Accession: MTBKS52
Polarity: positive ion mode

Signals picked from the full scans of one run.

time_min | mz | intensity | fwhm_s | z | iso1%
7.37 | 125.961 | 5.1e0 | 5 | - | -
7.38 | 171.991 | 1.8e1 | 6 | - | -
7.38 | 114.966 | 1.2e1 | 4 | - | -
7.42 | 113.015 | 1.2e1 | 6 | - | -
7.42 | 401.174 | 6.1e0 | 4 | - | -
7.44 | 169.979 | 2.4e1 | 4 | - | -
7.45 | 102.015 | 2.0e1 | 2 | - | -
7.45 | 130.008 | 1.3e1 | 5 | - | -
7.45 | 127.038 | 5.1e0 | 8 | - | -
7.46 | 100.508 | 2.3e1 | 11 | - | -
7.46 | 154.992 | 2.3e1 | 4 | - | -
7.46 | 127.968 | 8.1e0 | 5 | - | -
7.48 | 145.933 | 1.4e1 | 6 | - | -
7.48 | 241.888 | 1.3e1 | 6 | - | -
7.48 | 143.964 | 1.3e1 | 6 | - | -
7.49 | 153.975 | 8.0e0 | 5 | - | -
7.49 | 112.518 | 6.1e0 | 4 | - | -
7.49 | 131.964 | 5.1e0 | 4 | - | -
7.50 | 102.011 | 1.4e1 | 5 | - | -
7.51 | 238.063 | 1.5e1 | 4 | - | -
7.53 | 154.994 | 1.5e1 | 10 | - | -
7.53 | 325.097 | 5.1e0 | 3 | - | -
7.53 | 366.991 | 5.1e0 | 3 | - | -
7.54 | 362.291 | 1.8e1 | 3 | - | -
7.55 | 241.882 | 1.2e1 | 6 | - | -
7.55 | 114.973 | 1.1e1 | 6 | - | -
7.56 | 139.983 | 2.2e1 | 6 | - | -
7.56 | 267.066 | 2.1e1 | 5 | - | -
7.56 | 114.968 | 9.1e0 | 4 | - | -
7.57 | 407.184 | 8.1e0 | 4 | - | -
7.58 | 324.093 | 1.6e1 | 4 | - | -
7.59 | 147.118 | 3.1e1 | 10 | - | -
7.59 | 158.003 | 2.5e1 | 6 | - | -
7.59 | 283.061 | 1.5e1 | 6 | - | -
7.59 | 211.131 | 1.5e1 | 8 | - | -
7.59 | 140.995 | 8.1e0 | 4 | - | -
7.60 | 159.965 | 1.4e1 | 4 | - | -
7.61 | 111.518 | 1.4e1 | 5 | - | -
7.63 | 115.966 | 1.8e1 | 5 | - | -
7.64 | 141.959 | 4.0e1 | 4 | - | -
7.64 | 127.968 | 5.1e0 | 4 | - | -
7.64 | 149.132 | 4.5e1 | 10 | - | -
7.64 | 171.106 | 1.1e1 | 5 | - | -
7.64 | 114.972 | 1.0e1 | 3 | - | -
7.65 | 177.133 | 2.6e1 | 6 | - | -
7.65 | 133.105 | 1.9e1 | 5 | - | -
7.65 | 426.177 | 1.4e1 | 4 | - | -
7.65 | 102.010 | 7.1e0 | 3 | - | -
7.66 | 159.116 | 2.3e1 | 6 | - | -
7.66 | 278.226 | 2.2e1 | 4 | - | -
7.66 | 112.968 | 1.2e1 | 3 | - | -
7.67 | 119.085 | 1.7e1 | 6 | - | -
7.67 | 121.106 | 1.4e1 | 3 | - | -
7.68 | 141.964 | 4.1e1 | 8 | - | -
7.68 | 112.016 | 3.7e1 | 10 | - | -
7.68 | 135.117 | 2.6e1 | 8 | - | -
7.69 | 110.018 | 3.1e1 | 21 | - | -
7.69 | 391.283 | 7.1e0 | 6 | - | -
7.70 | 169.978 | 1.9e1 | 4 | - | -
7.70 | 100.510 | 1.9e1 | 7 | - | -
7.70 | 143.044 | 6.1e0 | 8 | - | -
7.71 | 154.993 | 2.1e1 | 6 | - | -
7.71 | 239.073 | 1.2e1 | 6 | - | -
7.71 | 165.132 | 1.1e1 | 3 | - | -
7.71 | 105.068 | 1.0e1 | 7 | - | -
7.72 | 116.974 | 5.1e0 | 3 | - | -
7.74 | 121.102 | 1.3e1 | 5 | - | -
7.75 | 137.134 | 2.0e1 | 11 | - | -
7.75 | 102.014 | 1.1e1 | 6 | - | -
7.75 | 107.084 | 7.1e0 | 3 | - | -
7.76 | 180.150 | 3.2e1 | 9 | - | -
7.76 | 453.277 | 1.5e1 | 6 | - | -
7.76 | 309.094 | 1.4e1 | 5 | - | -
7.77 | 105.074 | 1.3e1 | 4 | - | -
7.78 | 133.102 | 1.8e1 | 4 | - | -
7.78 | 368.991 | 6.1e0 | 4 | - | -
7.79 | 184.982 | 1.5e1 | 4 | - | -
7.80 | 275.201 | 6.1e0 | 4 | - | -
7.81 | 112.517 | 1.2e1 | 4 | - | -
7.81 | 127.970 | 6.1e0 | 2 | - | -
7.81 | 126.954 | 6.1e0 | 8 | - | -
7.82 | 112.018 | 4.5e1 | 9 | - | -
7.83 | 100.509 | 2.2e1 | 13 | - | -
7.83 | 147.970 | 7.1e0 | 5 | - | -
7.83 | 153.978 | 6.1e0 | 4 | - | -
7.85 | 112.015 | 4.4e1 | 8 | - | -
7.85 | 169.980 | 2.3e1 | 6 | - | -
7.86 | 100.012 | 7.1e0 | 4 | - | -
7.88 | 156.975 | 2.2e1 | 7 | - | -
7.89 | 112.965 | 1.7e1 | 11 | - | -
7.89 | 130.004 | 1.2e1 | 5 | - | -
7.90 | 130.009 | 1.6e1 | 10 | - | -
7.90 | 223.985 | 5.6e0 | 6 | - | -
7.91 | 143.048 | 7.1e0 | 9 | - | -
7.92 | 257.225 | 9.1e0 | 7 | - | -
7.92 | 607.371 | 6.1e0 | 5 | - | -
7.93 | 567.317 | 2.0e1 | 4 | - | -
7.93 | 243.884 | 7.1e0 | 2 | - | -
7.94 | 550.304 | 2.0e1 | 3 | - | -
7.94 | 101.069 | 6.1e0 | 4 | - | -
